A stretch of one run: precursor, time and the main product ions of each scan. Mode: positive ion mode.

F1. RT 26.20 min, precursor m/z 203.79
189.174 143
187.195 121
185.941 999
185.166 128
176.039 109
175.108 169
167.927 290
162.072 171
138.055 114
125.854 782

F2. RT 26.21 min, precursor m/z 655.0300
645.874 488
638.209 299
637.121 828
636.297 999
628.237 360
626.099 409
618.976 481
611.084 467
509.246 402
439.270 351

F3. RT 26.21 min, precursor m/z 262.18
247.149 73
245.098 157
244.054 999
234.081 125
220.222 140
218.158 128
217.181 73
216.082 147
202.059 116
190.131 113

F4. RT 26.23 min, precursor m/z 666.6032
649.266 683
648.352 999
637.585 212
630.113 181
620.331 226
609.299 257
603.436 199
587.264 265
575.469 336
417.398 272

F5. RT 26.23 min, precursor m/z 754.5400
737.173 145
736.273 150
695.347 999
694.138 53
636.600 71
571.405 287
489.589 55
462.718 45
450.307 57
423.050 44

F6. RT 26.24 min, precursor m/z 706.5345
688.781 901
688.194 999
663.126 983
660.084 378
619.315 471
560.290 386
507.297 480
390.139 419
349.303 397
310.063 358

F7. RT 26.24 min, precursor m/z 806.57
806.570 999
788.245 416
760.127 393
750.388 246
746.259 161
744.407 83
733.936 202
586.428 84
527.859 116
458.152 94

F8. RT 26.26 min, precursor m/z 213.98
197.049 105
196.048 524
195.097 222
186.035 122
185.064 144
172.851 999
171.856 117
169.181 75
168.011 168
158.030 355

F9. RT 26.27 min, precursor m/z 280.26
263.013 844
262.095 999
252.080 248
244.277 133
237.980 116
236.015 146
235.133 221
234.146 212
221.092 169
207.993 103

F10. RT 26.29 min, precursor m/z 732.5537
714.920 269
714.233 999
700.861 195
697.257 235
696.752 177
621.427 176
607.072 236
552.403 209
390.823 272
326.249 178

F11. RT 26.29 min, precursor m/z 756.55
739.140 420
738.099 999
720.207 423
697.408 499
676.282 178
579.260 160
551.570 153
540.113 333
446.261 225
403.894 208

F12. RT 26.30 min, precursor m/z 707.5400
689.248 999
663.387 330
648.851 190
635.362 190
580.318 175
557.184 161
431.236 189
419.229 226
380.225 167
371.239 150

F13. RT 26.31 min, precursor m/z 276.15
259.087 204
258.129 999
248.201 352
244.245 106
234.226 142
233.132 152
232.134 204
230.205 302
218.052 143
216.102 109

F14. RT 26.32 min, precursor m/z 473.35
456.268 85
455.067 409
441.252 43
437.332 51
431.193 999
430.212 46
429.187 102
427.184 50
415.210 51
413.270 931

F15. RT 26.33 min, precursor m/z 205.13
205.131 999
189.910 61
187.983 160
187.129 245
177.140 138
169.020 55
164.081 153
163.098 60
147.059 56
126.931 66

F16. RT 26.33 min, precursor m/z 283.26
266.175 377
265.098 999
256.001 129
255.224 298
240.142 139
239.084 191
237.121 168
224.085 203
201.093 140
200.125 212

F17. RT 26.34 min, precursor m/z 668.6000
651.204 814
650.348 999
624.471 461
611.275 472
610.184 428
523.025 327
403.161 425
396.297 340
389.061 308
376.091 327

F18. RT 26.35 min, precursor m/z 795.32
777.178 999
758.742 979
751.369 886
736.346 839
730.909 842
691.482 683
668.127 732
644.987 692
506.414 650
467.962 781

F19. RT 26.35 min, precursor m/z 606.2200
589.215 441
588.414 999
587.687 628
587.106 285
578.491 448
574.473 382
544.214 537
497.028 292
483.193 280
444.984 284

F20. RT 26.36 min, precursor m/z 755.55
737.081 151
712.734 90
711.429 141
696.427 999
695.409 219
628.845 122
609.224 93
572.750 101
571.542 134
457.008 103

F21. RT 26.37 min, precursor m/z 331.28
314.020 200
313.188 999
303.065 53
299.116 73
294.983 54
288.327 70
287.056 74
286.239 74
285.117 97
271.090 71

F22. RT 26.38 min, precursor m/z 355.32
338.131 267
337.141 470
332.047 290
331.071 170
327.206 77
314.206 999
313.176 662
310.960 97
296.166 132
294.949 109

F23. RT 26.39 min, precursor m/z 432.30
415.172 193
414.253 999
413.309 66
409.076 139
403.977 81
391.293 279
389.171 122
386.199 63
373.264 66
372.246 88

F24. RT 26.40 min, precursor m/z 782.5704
764.589 365
763.821 999
738.558 378
737.504 472
736.336 421
714.388 352
607.949 365
535.291 358
440.409 402
381.306 360

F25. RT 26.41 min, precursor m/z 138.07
128.912 95
121.013 487
119.875 44
111.033 315
110.052 451
96.978 450
96.088 999
81.895 65
71.910 60
67.915 47

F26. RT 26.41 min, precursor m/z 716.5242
699.307 797
698.724 215
681.122 176
673.222 371
671.084 458
576.692 999
575.712 339
553.802 187
433.140 162
422.234 160

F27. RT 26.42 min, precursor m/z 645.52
628.983 488
628.329 664
627.582 554
626.993 999
617.085 292
585.061 483
541.111 282
415.051 319
360.338 255
347.203 262

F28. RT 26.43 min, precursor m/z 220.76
205.137 151
204.062 292
203.032 999
202.010 770
193.037 145
192.042 168
179.157 224
178.072 302
176.104 148
163.041 156

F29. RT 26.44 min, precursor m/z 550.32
533.295 664
532.177 999
506.265 504
505.066 451
503.971 195
491.161 284
488.123 437
478.469 220
389.103 351
375.075 231

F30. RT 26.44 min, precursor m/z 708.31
690.383 999
689.372 458
664.964 448
661.756 435
594.394 508
588.153 433
455.849 559
451.488 527
336.274 529
221.927 528

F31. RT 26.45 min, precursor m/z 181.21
163.943 456
162.982 999
153.024 391
140.015 313
138.966 561
138.042 171
137.092 200
135.885 177
135.108 271
122.944 261

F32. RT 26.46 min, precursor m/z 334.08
317.153 231
316.131 999
315.239 306
306.222 161
297.948 155
290.166 137
288.122 292
275.083 113
274.273 101
272.220 87

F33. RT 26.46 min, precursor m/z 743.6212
727.277 197
726.345 999
709.654 112
701.154 251
698.349 199
687.333 212
438.908 158
386.153 132
364.354 146
356.287 118

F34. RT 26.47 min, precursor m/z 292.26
275.118 210
274.117 414
264.097 69
249.154 55
248.140 74
247.211 52
246.181 75
233.181 50
232.174 51
219.175 999

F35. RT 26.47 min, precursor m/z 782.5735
765.437 999
764.717 525
746.839 519
740.310 474
621.261 479
612.267 594
583.366 498
545.323 455
507.429 548
437.852 438

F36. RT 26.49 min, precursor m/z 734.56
717.380 453
716.263 999
690.319 788
529.300 448
507.328 331
440.159 422
438.901 394
408.225 302
381.033 338
358.304 298

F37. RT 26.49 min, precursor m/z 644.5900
627.505 593
626.873 999
625.922 888
601.206 528
599.409 301
583.653 292
578.831 233
563.352 227
470.153 228
439.256 245

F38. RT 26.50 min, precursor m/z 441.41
424.045 672
423.131 999
413.216 312
405.333 129
398.238 235
397.205 376
395.153 170
379.116 112
370.177 164
323.164 110

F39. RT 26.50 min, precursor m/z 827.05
809.377 323
808.691 999
808.066 594
799.260 589
783.409 609
782.366 387
764.212 351
709.980 389
623.650 346
579.257 535

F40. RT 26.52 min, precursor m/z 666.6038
654.344 477
650.197 847
649.252 999
623.216 338
609.081 264
429.061 225
379.028 270
363.088 355
360.946 217
289.126 193

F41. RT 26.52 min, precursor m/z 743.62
726.334 157
725.363 999
708.037 167
699.496 324
697.903 173
685.066 204
684.173 212
683.483 186
533.253 145
524.049 208

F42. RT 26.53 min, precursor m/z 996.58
978.278 999
960.047 593
952.198 506
907.633 459
900.040 423
863.931 969
832.241 711
532.241 371
467.340 446
462.232 717

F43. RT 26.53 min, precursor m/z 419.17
419.165 257
402.001 168
401.172 999
400.221 242
383.081 112
375.235 150
374.103 124
373.231 154
359.126 160
357.216 108

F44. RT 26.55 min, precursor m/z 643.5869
626.093 413
625.228 999
611.321 134
608.118 238
607.104 210
600.364 173
599.347 282
575.460 206
503.253 135
497.086 181

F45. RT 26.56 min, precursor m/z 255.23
240.117 69
238.107 153
237.126 999
226.957 79
219.195 193
213.998 67
212.975 85
196.843 72
194.994 75
185.029 67

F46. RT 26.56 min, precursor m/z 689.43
671.843 323
671.175 999
644.907 274
643.474 324
642.585 192
621.120 177
608.101 208
607.022 199
593.643 170
569.179 158

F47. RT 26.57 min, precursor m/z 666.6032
649.727 195
649.068 999
648.273 699
639.266 294
631.031 291
630.257 422
623.258 499
621.405 303
549.218 337
507.198 189

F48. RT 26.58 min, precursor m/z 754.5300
737.508 106
736.784 59
736.179 149
726.060 57
718.096 53
697.573 56
695.424 999
670.240 53
571.467 84
532.216 89

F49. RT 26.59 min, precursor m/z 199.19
184.223 264
181.994 525
181.102 999
171.028 362
157.101 288
140.051 369
110.996 363
98.028 308
82.868 400
80.973 443

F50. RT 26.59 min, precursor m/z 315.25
298.077 306
297.060 905
287.129 217
271.123 192
269.180 243
259.069 176
257.050 144
255.106 219
241.098 999
185.078 197

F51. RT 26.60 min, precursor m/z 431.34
414.138 96
413.249 999
412.653 36
403.874 33
395.056 36
389.107 30
387.134 87
386.255 48
385.191 31
373.306 37

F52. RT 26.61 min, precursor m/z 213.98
197.078 206
196.013 477
195.119 284
172.896 999
172.047 195
170.931 108
169.109 166
168.017 321
157.882 350
154.093 111

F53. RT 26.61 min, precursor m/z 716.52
699.225 70
698.248 644
672.102 76
670.191 69
582.953 79
575.538 999
575.007 329
531.106 64
474.175 97
404.181 69

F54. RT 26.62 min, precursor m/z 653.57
636.103 382
635.203 999
610.141 142
609.191 153
555.242 118
527.160 159
525.342 196
507.267 151
409.070 115
296.999 169

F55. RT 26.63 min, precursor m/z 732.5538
714.176 999
689.299 251
688.447 338
686.586 228
686.025 728
653.862 291
652.237 294
554.052 274
530.317 257
432.400 259

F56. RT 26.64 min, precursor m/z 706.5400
688.718 999
687.922 940
678.322 462
674.307 297
664.554 371
663.332 838
662.416 445
659.659 566
570.780 316
374.273 441

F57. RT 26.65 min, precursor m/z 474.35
457.128 258
456.181 612
432.249 566
431.231 946
430.328 280
429.317 160
416.228 119
415.153 142
414.220 481
413.277 999

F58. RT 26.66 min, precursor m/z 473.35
456.022 142
455.164 492
454.440 64
431.337 970
430.386 92
429.108 100
428.240 69
427.338 72
415.138 97
413.305 999

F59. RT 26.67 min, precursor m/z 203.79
188.053 80
186.017 999
176.093 161
175.085 153
167.987 241
161.981 145
161.063 79
160.029 75
137.958 95
125.961 666

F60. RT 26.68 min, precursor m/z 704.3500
687.404 300
686.690 221
686.156 999
660.503 458
659.960 316
646.229 252
622.820 307
597.360 256
556.620 259
196.889 268

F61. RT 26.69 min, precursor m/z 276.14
259.059 209
258.046 999
248.176 148
234.072 121
233.074 112
232.085 160
231.003 121
230.173 254
217.146 115
216.156 127

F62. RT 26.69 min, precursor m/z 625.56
607.988 168
607.150 445
589.080 188
582.058 170
569.312 333
551.518 497
414.015 176
391.027 285
373.203 999
369.188 288

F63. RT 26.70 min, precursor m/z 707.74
690.297 659
689.388 999
672.176 417
663.161 537
661.145 240
639.219 249
585.250 186
414.208 177
375.336 202
291.304 258

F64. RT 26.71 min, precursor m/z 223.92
207.164 287
206.012 999
205.063 827
182.849 528
180.067 202
179.130 211
178.066 281
177.107 231
164.987 317
164.024 302

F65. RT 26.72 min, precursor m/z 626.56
609.226 476
608.206 999
583.109 352
582.253 250
570.340 256
569.217 389
552.509 474
374.171 961
373.282 778
369.262 194

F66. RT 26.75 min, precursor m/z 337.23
337.235 337
319.993 231
319.120 999
310.120 94
309.167 257
301.052 169
293.065 164
292.089 141
291.257 139
277.204 87

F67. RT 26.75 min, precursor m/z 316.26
316.261 98
299.092 31
298.100 94
272.262 17
260.021 130
259.080 52
242.027 999
241.130 357
186.064 143
185.023 107

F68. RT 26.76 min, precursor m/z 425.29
408.110 271
407.040 999
406.288 118
398.138 125
397.117 164
389.148 141
382.374 164
381.255 245
379.242 105
362.897 109

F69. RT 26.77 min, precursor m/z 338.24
324.235 89
321.326 257
320.142 999
310.248 152
302.172 82
294.786 85
294.115 81
292.026 201
278.171 120
266.144 117

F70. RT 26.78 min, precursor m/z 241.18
224.042 107
223.072 309
213.086 56
199.097 64
198.162 38
195.039 37
185.021 999
181.010 37
167.116 35
149.010 39

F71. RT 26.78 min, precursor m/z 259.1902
243.049 80
242.034 999
241.084 46
232.065 42
218.114 52
217.073 34
215.042 39
201.006 36
200.183 37
186.101 36

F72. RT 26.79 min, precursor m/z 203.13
188.107 108
186.041 52
185.049 999
175.133 213
174.090 49
162.072 103
160.994 66
160.017 55
157.959 37
147.012 62

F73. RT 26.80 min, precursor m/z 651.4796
634.228 201
633.211 499
615.306 208
607.044 85
593.214 81
571.331 73
451.263 82
362.955 77
359.239 74
337.198 999

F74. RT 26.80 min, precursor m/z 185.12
166.987 233
157.012 81
148.927 249
138.961 999
131.052 52
120.990 376
119.003 22
106.924 23
96.984 23
81.020 57

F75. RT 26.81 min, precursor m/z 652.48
635.398 376
634.498 999
633.944 443
621.095 234
605.773 500
592.875 507
584.204 305
536.997 349
338.225 903
337.160 908

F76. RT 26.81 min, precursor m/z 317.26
299.049 340
289.107 69
260.990 107
260.054 70
243.054 999
242.120 518
241.024 154
187.088 129
185.973 94
185.003 91

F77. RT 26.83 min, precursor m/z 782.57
764.410 999
755.268 536
739.334 561
664.642 560
603.470 552
485.252 658
482.402 515
441.174 530
384.160 867
344.404 789

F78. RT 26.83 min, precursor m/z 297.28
280.190 320
279.082 870
269.146 120
265.167 999
255.152 124
253.107 123
251.102 109
247.202 321
238.069 128
227.276 104

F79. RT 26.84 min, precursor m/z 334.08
317.198 126
316.186 999
315.138 198
306.173 138
305.243 80
290.154 128
288.062 171
287.061 86
276.155 124
275.144 119

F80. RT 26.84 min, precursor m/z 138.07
121.106 316
120.147 260
111.113 268
109.966 999
94.891 36
94.111 36
82.078 63
66.974 34
57.058 35
55.947 56

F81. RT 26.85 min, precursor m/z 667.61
650.870 171
650.250 300
649.334 999
631.202 311
623.052 207
620.717 194
608.927 304
539.105 203
441.040 177
352.969 158

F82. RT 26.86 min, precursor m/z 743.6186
726.300 237
725.184 999
707.024 242
699.259 180
694.065 317
684.143 284
656.322 177
422.206 228
411.222 268
263.208 226

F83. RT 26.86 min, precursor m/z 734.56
717.145 895
716.231 999
702.399 271
691.384 346
544.119 252
519.337 239
490.041 245
413.932 298
387.143 281
319.992 292

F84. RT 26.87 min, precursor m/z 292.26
275.153 117
274.104 415
264.085 114
250.142 49
248.945 62
248.100 62
246.204 93
234.126 42
233.182 48
219.152 999

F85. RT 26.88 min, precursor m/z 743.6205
727.195 538
726.354 999
700.806 287
697.884 291
684.570 131
594.252 191
460.931 266
396.732 158
367.969 183
302.203 139

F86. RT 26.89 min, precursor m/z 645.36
627.328 999
626.756 883
609.195 551
607.234 197
602.347 327
601.449 436
582.390 197
528.602 197
462.446 214
315.184 260

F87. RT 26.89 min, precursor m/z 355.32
338.135 204
337.099 435
332.011 250
331.140 198
328.186 64
314.205 999
313.146 639
311.035 69
296.215 147
295.208 105

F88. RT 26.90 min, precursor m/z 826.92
809.525 439
808.170 999
803.945 440
780.745 407
762.568 434
747.058 461
649.920 364
538.480 518
504.993 434
502.115 352

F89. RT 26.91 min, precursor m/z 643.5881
626.371 389
625.849 208
625.294 999
607.202 170
605.295 197
601.259 177
600.125 237
599.128 262
511.190 194
329.161 212

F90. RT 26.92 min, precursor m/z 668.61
668.607 245
651.147 563
650.216 999
639.333 155
632.283 158
626.446 180
624.141 156
607.189 158
604.640 206
567.554 186

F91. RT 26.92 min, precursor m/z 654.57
637.213 779
636.500 999
635.961 568
626.591 289
586.408 289
575.252 346
537.462 227
504.242 223
425.037 237
383.072 339

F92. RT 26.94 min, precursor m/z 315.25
297.116 13
258.985 121
241.097 999
185.022 190

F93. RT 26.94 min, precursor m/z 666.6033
649.231 170
648.333 999
638.119 161
623.344 461
604.274 189
602.423 176
595.434 183
579.154 153
559.491 201
505.170 160

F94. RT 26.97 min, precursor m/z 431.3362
414.127 124
413.199 999
403.162 34
399.301 28
395.120 32
389.070 27
388.236 35
387.091 51
385.215 49
371.296 63

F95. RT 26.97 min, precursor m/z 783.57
765.555 751
739.227 999
724.443 578
695.241 676
674.174 592
637.004 408
622.217 465
552.861 596
503.282 537
395.141 458

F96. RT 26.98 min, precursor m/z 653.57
636.362 999
635.085 872
625.147 290
622.361 383
621.351 329
609.501 850
595.284 315
389.067 468
373.252 290
339.218 294

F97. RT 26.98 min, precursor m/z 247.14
230.073 163
229.052 999
219.164 125
205.084 129
204.030 63
203.070 115
202.004 123
201.102 67
188.053 68
124.061 68

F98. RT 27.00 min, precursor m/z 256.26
239.026 546
238.077 999
229.023 392
228.054 337
215.074 234
214.060 360
212.191 204
115.965 259
101.978 507
87.982 321

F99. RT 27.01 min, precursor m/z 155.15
137.940 56
136.968 652
127.046 149
113.864 643
113.065 203
111.053 60
99.038 37
95.956 90
94.948 83
72.898 999

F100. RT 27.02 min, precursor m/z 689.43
672.295 496
671.493 522
670.961 999
670.206 347
653.368 509
645.127 646
630.208 506
599.287 326
460.313 334
402.839 336

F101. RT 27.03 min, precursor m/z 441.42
424.090 805
423.129 999
414.275 148
405.175 165
397.258 274
395.311 283
382.099 228
381.205 143
380.158 135
357.239 132

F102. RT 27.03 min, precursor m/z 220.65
203.996 306
203.094 999
201.973 632
192.114 174
179.021 191
178.072 248
177.058 204
176.066 144
175.148 143
162.087 155

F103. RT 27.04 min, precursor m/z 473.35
456.181 181
455.143 363
454.316 51
431.293 959
430.314 126
429.314 88
415.190 83
414.105 47
413.304 999
411.220 88

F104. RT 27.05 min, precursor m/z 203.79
189.029 221
187.982 230
185.939 999
184.978 320
176.068 355
175.070 518
167.938 392
162.046 475
161.068 245
125.936 719

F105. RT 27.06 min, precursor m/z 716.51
699.234 225
698.381 305
672.119 225
658.138 93
590.226 95
575.446 999
556.147 109
513.042 84
510.670 107
436.131 100

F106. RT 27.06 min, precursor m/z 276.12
259.078 162
258.126 999
257.032 86
248.085 137
232.076 156
231.126 105
230.106 301
220.029 81
217.094 88
216.144 227

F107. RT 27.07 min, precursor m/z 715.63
715.638 559
697.214 999
679.801 315
679.063 345
657.602 375
635.377 192
633.166 207
498.273 195
420.735 301
418.100 234

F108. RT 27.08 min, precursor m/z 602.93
585.238 999
584.277 779
566.282 127
561.057 145
542.993 150
542.099 185
469.268 125
417.120 113
383.135 163
313.335 134

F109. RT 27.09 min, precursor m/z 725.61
707.137 999
682.072 437
681.261 214
680.327 176
479.151 198
447.301 274
445.290 191
431.177 692
427.274 254
411.152 159

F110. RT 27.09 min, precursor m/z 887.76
869.298 999
843.471 702
821.906 462
758.899 613
754.996 589
736.365 634
698.393 435
545.300 439
432.990 526
384.927 517

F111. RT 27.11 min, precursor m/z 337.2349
320.078 229
319.129 999
309.259 198
295.173 120
293.265 200
292.115 158
291.046 155
278.066 155
277.157 189
275.283 106

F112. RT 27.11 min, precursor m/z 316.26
299.093 183
298.116 421
288.093 131
272.144 86
260.108 154
259.086 68
242.056 999
241.018 278
185.937 109
185.046 100

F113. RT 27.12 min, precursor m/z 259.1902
242.060 197
241.013 999
231.080 169
229.216 55
217.083 101
216.100 73
215.077 64
214.215 88
213.080 64
200.055 92

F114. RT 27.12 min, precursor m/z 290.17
273.014 279
272.101 999
262.172 208
254.125 134
248.129 117
246.075 127
245.145 116
244.126 157
231.068 138
230.146 162

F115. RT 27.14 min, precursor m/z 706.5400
689.425 489
688.873 669
688.178 999
671.303 304
670.076 602
648.527 500
617.980 379
425.251 306
372.334 376
363.238 305

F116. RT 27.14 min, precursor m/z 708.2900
694.478 255
690.434 999
672.115 181
664.145 224
663.304 210
606.193 151
501.230 181
491.169 243
406.294 151
358.157 260

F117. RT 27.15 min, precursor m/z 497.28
480.201 296
479.084 999
469.146 195
461.123 364
454.332 141
453.373 237
451.264 151
435.263 104
429.131 122
411.228 107

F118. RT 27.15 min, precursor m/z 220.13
204.092 210
203.086 999
202.048 945
192.009 219
191.009 113
178.107 296
176.011 164
175.036 110
173.999 157
164.093 114

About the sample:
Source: Ircinia campana
Acquired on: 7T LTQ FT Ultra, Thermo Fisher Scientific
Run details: material: seawater dissolved organic matter extract; setting: near-shore hard bottom reef; method: reverse phase LC, positive ESI, FT-ICR; treatment: inhalant reef water
Data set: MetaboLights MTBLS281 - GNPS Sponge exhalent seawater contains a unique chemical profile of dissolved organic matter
